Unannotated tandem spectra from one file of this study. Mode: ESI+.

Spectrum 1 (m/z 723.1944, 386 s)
704.382 100
705.378 65
678.421 38
706.396 37
609.574 29
381.220 29
679.347 24
594.649 20
660.331 19
576.311 18
651.458 17
593.497 16
592.482 16
608.571 14
632.287 13
590.633 13
575.214 13
699.747 12
607.503 12
580.572 12
633.537 11
677.606 11
577.304 10
494.219 10
603.345 10
623.419 10
602.234 10
548.447 10
662.934 9
561.369 9
595.429 9
559.410 9
692.293 9
625.529 9
664.043 9
327.182 9

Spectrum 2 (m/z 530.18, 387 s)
511.305 100
367.173 57
512.261 55
469.295 54
349.228 47
365.173 41
513.270 36
520.568 28
347.228 25
366.238 21
348.296 19
410.288 19
528.592 17
401.302 17
521.566 17
350.246 17
409.446 16
383.281 15
400.314 15
398.269 15
414.249 15
368.370 14
416.335 14
302.244 13
402.282 13
417.335 12
399.235 12
470.360 11
465.326 11
485.308 11
412.271 10
468.293 10
440.356 10
519.820 10
439.461 9
473.573 9

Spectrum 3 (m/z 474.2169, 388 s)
455.254 100
456.250 83
464.496 42
345.283 29
429.366 24
457.290 22
360.345 16
327.295 16
416.402 16
438.266 15
359.673 15
430.441 13
414.304 13
358.254 12
402.265 12
311.243 11
413.002 11
465.507 11
411.256 11
437.385 10
415.476 9
443.047 9
342.246 9
398.284 8
344.414 8
341.244 8
384.232 7
244.186 7
385.393 7
451.077 7
326.209 7
452.073 7
439.358 7
229.282 7
399.169 7
368.125 7

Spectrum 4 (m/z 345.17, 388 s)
327.258 100
326.228 69
336.122 66
328.343 58
118.079 40
228.178 38
264.202 35
255.173 34
197.154 31
129.106 23
175.075 23
335.264 21
245.206 19
285.187 18
229.128 18
301.237 17
246.259 17
336.900 16
310.355 16
213.122 15
300.217 15
299.311 14
130.158 13
254.147 12
256.197 11
270.228 11
284.213 10
227.119 10
214.158 10
279.728 10
286.316 9
183.230 9
247.249 9
231.243 8
309.224 8
315.164 8

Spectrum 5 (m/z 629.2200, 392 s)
610.348 100
611.295 97
612.280 49
621.881 48
619.357 46
513.442 36
516.409 27
613.324 24
620.419 23
500.334 22
585.278 21
584.260 20
509.346 19
568.375 19
514.540 19
497.335 19
566.241 19
569.304 18
593.440 17
499.448 16
616.295 15
467.310 15
515.395 15
481.318 15
498.431 14
512.507 13
618.672 13
501.300 13
508.362 13
482.339 12
599.287 12
592.271 12
557.462 11
570.334 11
510.358 11
496.344 11

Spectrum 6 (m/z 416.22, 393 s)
397.211 100
398.274 58
399.288 30
407.039 26
304.315 16
406.184 14
254.251 12
288.283 11
379.136 11
400.331 11
284.170 11
129.151 11
285.139 11
326.272 10
325.311 10
286.316 10
302.193 10
371.259 8
303.206 8
407.962 8
287.188 8
381.138 8
380.172 7
235.194 7
350.160 7
327.345 7
251.165 6
370.371 6
355.324 6
234.165 6
300.310 5
358.124 5
253.182 5
372.037 5
246.234 5
269.265 5

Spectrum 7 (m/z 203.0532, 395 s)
142.034 100
185.155 44
158.153 24
143.109 18
86.108 12
157.165 12
112.136 10
132.146 9
82.047 8
183.085 8
113.067 7
175.216 7
156.149 5
130.171 4
144.173 4
158.869 4
172.179 4

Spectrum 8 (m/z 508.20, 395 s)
347.243 100
489.263 41
498.125 33
490.278 30
426.150 27
345.219 24
407.243 23
303.249 20
394.257 20
463.329 19
491.227 19
379.396 17
396.478 15
408.498 15
499.057 14
338.174 14
436.450 14
492.307 13
478.319 13
479.868 12
464.448 12
366.389 11
324.297 11
312.372 11
479.086 11
450.535 11
435.448 10
328.384 10
449.550 10
326.303 9
417.111 9
378.378 9
387.212 9
242.260 8
409.806 8
380.357 8

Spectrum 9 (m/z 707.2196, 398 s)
686.370 100
687.340 83
685.382 76
543.261 48
660.319 35
645.228 26
591.411 22
590.322 21
575.366 20
572.382 20
576.320 18
589.345 18
574.497 16
688.313 16
525.257 15
588.449 15
542.548 15
557.302 14
584.274 13
558.371 13
659.435 13
661.301 13
668.516 12
573.341 12
566.356 11
695.519 11
556.335 11
592.446 10
644.361 10
694.651 9
539.404 9
529.308 9
544.183 9
646.220 9
585.351 8
639.395 8

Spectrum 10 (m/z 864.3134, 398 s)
845.428 100
846.410 89
847.371 40
844.503 30
819.436 24
820.343 23
735.454 21
734.452 20
749.466 19
748.487 17
733.486 16
747.667 16
751.362 15
717.422 15
805.449 13
716.399 13
689.243 12
821.320 12
732.431 12
801.437 12
854.210 12
802.566 11
828.487 11
855.288 10
803.434 10
848.248 10
792.420 10
750.484 10
833.375 10
736.462 9
731.427 9
835.571 9
827.396 9
744.202 9
701.499 9
730.372 9

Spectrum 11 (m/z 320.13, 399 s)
301.210 100
303.216 64
302.168 60
261.192 59
204.177 45
229.127 36
230.095 34
274.231 28
310.963 27
140.162 23
231.173 22
260.199 21
275.173 15
310.096 13
276.181 12
188.081 12
232.190 12
312.068 12
190.190 11
284.279 11
304.165 9
273.107 9
283.162 8
205.242 7
189.223 7
263.179 6
245.278 6
187.106 6
192.214 6
244.186 5
256.256 5
259.234 5
313.140 5
174.213 5
186.193 5
271.882 5

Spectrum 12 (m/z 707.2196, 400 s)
365.183 100
366.226 100
690.411 14
691.438 12
367.277 11
692.378 8
689.392 4
561.358 4
595.436 4
699.777 3
579.401 3
528.263 3

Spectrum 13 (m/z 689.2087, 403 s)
527.252 100
629.283 60
509.207 58
347.285 28
528.323 23
671.390 22
365.097 21
630.343 13
510.328 12
672.358 10
467.260 9
670.543 8
569.153 6
366.243 4
599.428 4
305.180 4
570.362 4
348.273 3

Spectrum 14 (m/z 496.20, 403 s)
477.266 100
478.291 75
487.029 44
486.185 37
382.257 35
367.257 29
383.367 27
452.409 27
479.434 21
368.336 18
424.417 17
364.172 16
396.355 16
398.383 16
451.398 16
397.258 14
381.242 13
333.314 13
268.313 12
466.491 12
460.343 12
459.377 12
465.229 12
435.329 12
380.258 11
328.324 11
376.283 11
365.298 11
348.315 10
366.196 10
385.664 10
423.330 10
434.272 10
370.449 10
431.346 10
439.488 9

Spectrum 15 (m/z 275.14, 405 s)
256.122 100
257.156 88
157.182 57
156.100 56
186.158 55
258.201 42
175.203 42
158.195 33
259.313 28
265.325 28
215.186 20
229.275 18
230.207 16
228.252 13
238.206 12
154.145 11
239.239 11
147.116 10
140.100 10
185.212 9
202.163 8
231.252 8
240.292 8
204.019 7
187.143 7
176.188 6
199.251 6
193.227 5
212.223 5
166.032 5
244.304 5
143.147 5
247.292 5
245.226 5
188.066 4
203.214 4

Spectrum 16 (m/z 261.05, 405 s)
242.080 100
243.164 94
129.055 84
244.162 16
224.153 13
214.265 10
217.161 10
170.168 10
130.136 8
232.207 8
201.222 7
218.141 6
187.843 6
251.297 6
231.240 5
200.208 5
215.130 5
198.216 5
216.107 4
142.893 4
226.166 4
244.968 4
225.211 3
140.077 3
172.157 3
233.195 3
219.032 3

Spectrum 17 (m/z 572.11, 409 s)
553.337 100
554.381 89
230.120 51
511.322 49
452.085 42
555.445 40
451.244 39
527.290 29
442.349 26
443.351 24
440.281 24
529.330 20
409.247 19
535.108 19
541.330 18
512.161 17
556.277 17
482.221 17
426.244 16
562.057 16
461.361 16
500.378 16
425.303 15
510.418 14
528.402 14
441.364 14
562.931 14
507.377 13
499.494 13
501.445 12
509.417 12
540.049 12
513.136 12
474.246 12
410.173 12
424.439 11

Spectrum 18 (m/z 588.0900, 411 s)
569.305 100
570.293 53
578.132 40
527.148 28
571.352 18
459.390 17
456.026 17
578.985 17
543.226 16
467.059 14
245.957 14
458.246 13
244.963 13
544.311 13
441.428 13
425.320 13
472.352 13
551.398 12
440.464 12
345.331 11
529.097 11
474.200 10
516.386 10
471.444 10
552.367 10
422.233 9
442.398 9
525.519 8
535.023 8
454.396 8
499.334 8
553.320 8
476.252 7
498.410 7
426.194 7
418.174 7

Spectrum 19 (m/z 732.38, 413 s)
714.368 100
713.374 92
715.409 45
569.339 26
701.318 25
687.387 24
616.366 23
689.473 21
722.650 21
618.409 21
617.353 20
671.341 17
619.443 17
509.316 16
688.467 15
670.564 15
388.761 14
686.421 14
620.606 13
612.786 13
584.393 13
716.453 12
632.623 12
552.312 12
660.260 11
696.260 11
407.212 11
583.068 11
504.246 10
600.389 10
585.513 10
555.357 10
567.329 10
603.225 10
503.377 9
634.409 9

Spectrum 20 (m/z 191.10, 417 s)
146.178 100
173.149 79
174.199 54
147.168 45
182.095 21
130.147 18
169.859 11
129.028 9
144.139 9
153.933 8
182.783 8
175.207 7
116.098 5
90.031 4

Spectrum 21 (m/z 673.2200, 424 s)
654.373 100
655.377 76
656.429 33
510.295 28
557.204 20
663.229 17
628.357 17
558.209 16
541.353 16
629.451 15
542.353 15
509.360 14
511.351 13
544.491 13
444.244 12
664.067 12
526.546 12
559.306 11
543.578 11
657.598 10
525.368 10
552.281 10
637.237 10
636.218 10
610.385 9
560.319 9
348.121 9
642.108 8
472.351 8
583.419 8
612.360 8
507.602 8
555.528 8
665.109 8
545.391 7
410.436 7

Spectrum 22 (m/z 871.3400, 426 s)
853.456 100
852.444 88
528.291 61
854.543 39
527.306 37
851.576 27
826.508 23
827.463 22
756.443 22
810.318 17
755.471 16
754.583 16
742.480 15
757.501 14
741.442 14
861.725 13
855.756 12
738.449 12
835.514 12
723.313 11
811.312 11
724.232 10
708.442 10
828.488 10
585.362 10
834.515 10
750.537 9
709.406 9
798.272 9
860.711 9
740.418 9
722.382 9
743.558 9
627.272 9
805.633 8
847.967 8

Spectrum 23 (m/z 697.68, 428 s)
527.161 100
679.377 57
678.328 42
680.380 21
528.318 21
652.322 15
582.439 14
653.360 14
568.327 13
429.193 13
550.335 12
584.460 10
583.357 10
581.352 9
567.425 9
654.309 8
445.249 7
551.347 7
577.455 6
549.616 6
525.463 6
569.329 6
564.469 6
548.869 6
596.337 6
687.837 6
565.291 5
576.157 5
634.290 5
635.393 5
661.316 5
637.389 5
368.277 5
597.234 5
662.380 5
636.373 5

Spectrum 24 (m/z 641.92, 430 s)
624.279 100
623.310 86
622.466 54
625.239 48
597.312 33
511.346 31
512.262 27
612.436 25
527.331 24
599.349 24
598.291 22
580.880 20
495.267 19
521.052 18
583.366 17
472.334 16
510.440 16
631.681 16
611.247 16
525.362 16
571.359 15
541.443 14
606.381 14
513.245 14
522.312 13
534.135 13
633.419 13
632.748 13
515.356 13
577.348 12
477.915 12
613.463 12
610.343 12
494.376 11
544.122 11
503.276 11

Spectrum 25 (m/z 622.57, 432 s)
604.292 100
605.307 77
603.260 63
612.525 49
606.441 33
490.354 27
579.370 25
494.330 25
586.249 24
493.331 23
557.145 23
509.354 22
613.582 22
507.385 22
492.374 20
577.288 20
506.408 20
502.397 19
578.257 18
503.224 16
508.339 16
614.351 16
587.415 15
585.444 15
476.264 15
485.269 14
523.743 14
491.397 14
279.096 14
475.385 14
489.515 12
460.169 12
504.390 12
532.347 12
561.502 12
510.352 12

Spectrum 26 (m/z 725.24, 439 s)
707.387 100
706.441 76
708.454 32
680.391 30
654.386 22
596.309 22
681.401 18
715.163 16
609.443 16
611.446 14
597.316 14
705.822 13
595.329 13
610.486 13
382.159 13
381.301 12
663.334 12
612.507 12
496.354 11
662.314 11
578.330 11
593.406 11
694.386 10
695.284 10
607.268 10
689.365 9
716.100 9
625.531 8
527.100 8
562.306 8
563.194 8
690.402 7
608.644 7
561.352 7
577.365 7
592.527 7

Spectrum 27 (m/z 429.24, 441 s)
410.229 100
411.295 84
228.196 58
419.157 56
420.183 38
412.256 36
420.841 26
339.069 26
338.064 22
341.382 17
314.290 17
363.043 17
340.191 16
384.110 16
297.193 14
348.295 14
257.148 14
385.282 14
315.243 13
392.314 13
266.305 13
362.140 13
393.349 13
370.283 12
413.475 12
368.263 12
230.130 11
249.203 11
354.238 11
229.162 11
175.229 11
356.108 10
364.185 10
244.174 10
298.181 10
310.275 9

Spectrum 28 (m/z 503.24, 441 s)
485.369 100
484.321 74
486.404 70
493.112 46
494.131 36
161.105 32
371.228 32
495.075 27
385.166 25
372.250 21
374.320 21
487.371 20
387.223 20
366.267 19
467.386 19
438.074 19
375.252 18
357.290 18
356.262 17
458.346 16
459.483 16
389.199 16
390.156 16
388.296 15
382.230 14
404.262 14
260.313 13
403.321 13
386.180 12
384.196 12
365.166 12
391.446 12
413.263 11
460.302 11
443.141 11
370.250 11

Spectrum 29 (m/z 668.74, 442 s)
650.420 100
649.385 95
651.343 65
539.376 35
623.385 30
554.256 26
538.454 26
659.684 26
527.299 25
624.341 25
521.312 24
552.250 23
658.506 22
536.289 20
540.352 20
553.372 20
652.371 17
535.365 15
522.249 15
638.388 15
569.363 15
625.300 14
605.517 14
633.371 12
550.391 12
578.375 12
632.429 12
555.243 12
579.388 12
505.364 12
506.350 11
453.309 11
520.215 11
541.268 10
429.308 10
607.336 10

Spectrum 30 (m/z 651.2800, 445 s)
633.358 100
632.442 94
634.300 54
641.140 37
642.211 29
522.370 28
537.376 27
535.397 27
607.294 26
606.349 25
536.393 22
538.325 20
521.526 18
551.619 17
552.380 16
615.351 16
523.335 15
620.474 15
608.372 14
520.229 14
629.795 14
308.249 14
440.361 13
504.269 13
616.174 12
298.221 12
519.324 12
534.394 12
592.776 12
485.425 12
635.477 11
514.090 11
505.398 11
588.458 10
585.582 10
489.338 10

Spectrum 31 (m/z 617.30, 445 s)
598.373 100
599.353 85
600.309 38
607.155 24
470.418 20
608.167 20
501.420 20
503.320 19
485.308 18
502.344 18
573.375 17
580.319 17
487.515 14
586.430 14
469.313 13
543.077 13
488.340 13
572.250 13
504.239 13
581.396 12
557.374 12
554.189 12
497.224 11
454.288 11
486.342 10
274.170 10
479.357 10
556.391 10
370.224 9
489.267 9
496.132 9
587.499 9
526.208 9
480.404 9
582.349 8
515.234 8

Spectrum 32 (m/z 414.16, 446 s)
301.235 100
395.228 98
396.224 60
404.114 47
404.959 27
213.256 26
212.194 24
353.235 19
377.186 18
369.283 18
285.295 15
323.190 14
314.293 12
368.431 12
298.354 10
251.222 10
286.314 10
370.234 10
397.284 10
364.101 10
356.114 9
324.269 9
383.258 9
378.219 9
242.249 9
267.238 8
398.066 8
355.194 8
241.245 8
189.044 8
266.303 8
293.018 7
195.099 7
171.064 7
390.901 7
248.222 7

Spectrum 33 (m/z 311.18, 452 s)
292.200 100
293.213 47
213.137 23
210.144 22
274.233 18
264.269 12
265.259 11
294.243 11
267.186 11
251.272 8
282.309 8
305.022 7
266.231 7
195.203 6
302.255 6
275.237 6
197.081 6
220.105 6
302.971 5
250.132 5
281.703 5
179.149 5
249.213 5
177.980 5
221.132 4
225.255 4
247.247 4
182.204 4
268.113 4
235.263 4
196.236 4
295.330 3
262.003 3
211.187 3
223.265 3
116.018 3

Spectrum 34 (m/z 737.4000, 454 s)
719.360 100
720.384 87
718.399 67
693.334 41
721.368 39
694.400 29
608.421 27
609.355 25
623.334 22
692.356 21
621.404 21
622.389 21
676.302 19
590.306 18
702.459 18
605.417 17
624.469 15
534.448 15
607.289 15
616.223 15
701.392 14
576.243 14
637.562 14
550.406 14
577.760 12
625.437 12
703.609 12
589.173 12
638.486 11
604.496 11
592.303 11
674.555 11
618.235 11
617.178 10
508.410 10
509.395 10

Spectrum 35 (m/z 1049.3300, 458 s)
1031.519 100
1005.382 85
1032.545 85
1030.570 74
1004.318 46
544.261 37
1018.493 35
985.773 29
1029.917 28
1014.484 28
1013.172 27
988.487 23
958.959 22
689.412 21
1009.592 21
807.538 20
974.371 19
1033.282 19
1006.520 18
920.443 18
745.491 17
973.102 16
937.512 15
706.214 15
895.662 15
934.036 15
887.305 15
1016.490 15
618.222 14
977.839 14
781.226 14
868.695 14
992.139 14
862.653 13
918.909 13
938.957 13

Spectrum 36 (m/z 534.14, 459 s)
192.046 100
365.211 26
191.098 25
516.380 23
515.361 17
443.196 11
416.284 9
362.162 9
420.301 8
517.250 8
419.400 7
444.034 6
524.119 6
525.126 6
362.947 6
174.060 5
414.265 5
354.292 5
525.841 5
417.304 5
403.318 4
497.253 4
223.047 4
175.077 4
402.357 4
460.861 4
490.486 3
498.273 3
448.526 3

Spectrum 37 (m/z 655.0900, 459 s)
637.276 100
636.327 80
638.329 80
611.338 36
610.221 33
525.385 31
540.443 30
594.200 27
625.481 21
541.269 21
527.349 20
639.407 18
526.313 16
523.377 16
535.194 15
522.594 15
510.384 15
635.604 14
508.245 14
455.259 13
524.352 13
507.174 12
627.435 12
542.245 12
539.340 11
408.352 11
595.109 10
593.423 10
626.567 10
588.756 10
566.349 10
646.505 10
624.573 10
564.218 10
619.315 9
602.243 9

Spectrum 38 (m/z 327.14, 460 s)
308.211 100
309.153 39
213.132 21
280.178 19
226.201 16
236.257 16
237.252 15
282.239 15
195.228 15
211.115 12
281.243 12
156.202 12
267.230 11
227.179 11
126.062 10
310.370 10
290.305 9
266.298 8
196.158 8
316.682 8
251.299 7
255.226 7
268.255 7
304.867 7
297.201 7
296.348 5
283.187 5
279.228 5
238.175 5
151.958 5
264.237 5
291.307 5
209.062 5
164.154 5
284.228 5
258.271 4

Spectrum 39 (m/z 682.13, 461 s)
664.381 100
663.428 96
662.559 45
665.352 41
581.353 37
671.873 36
637.296 35
553.317 32
527.330 31
582.329 26
566.427 26
567.503 24
535.260 21
453.270 21
552.329 21
550.345 21
645.551 19
583.346 19
638.311 19
436.332 19
452.361 17
636.285 17
554.385 17
551.308 16
620.427 16
533.762 15
339.150 15
565.445 14
549.427 13
534.401 13
639.307 13
616.407 12
564.365 12
672.825 11
652.209 11
569.382 11

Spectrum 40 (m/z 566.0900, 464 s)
547.244 100
548.289 82
549.198 33
521.268 32
450.282 29
452.370 29
494.081 26
224.056 25
223.081 24
556.607 22
437.201 22
495.115 21
418.963 21
438.475 20
451.370 19
434.161 18
522.368 18
556.000 16
445.285 15
505.318 15
508.585 14
435.307 14
446.277 14
529.260 13
503.455 12
453.343 12
403.297 11
397.220 11
557.358 10
466.083 10
500.226 10
401.248 10
535.948 10
537.833 10
530.329 10
410.368 9

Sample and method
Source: Bacillus
Acquired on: LTQ FT
Method: nanoDESI LTQ FT
Material: bacterial colony
Title: MS/MS networking guided analysis of molecule and gene cluster families - Figure 1
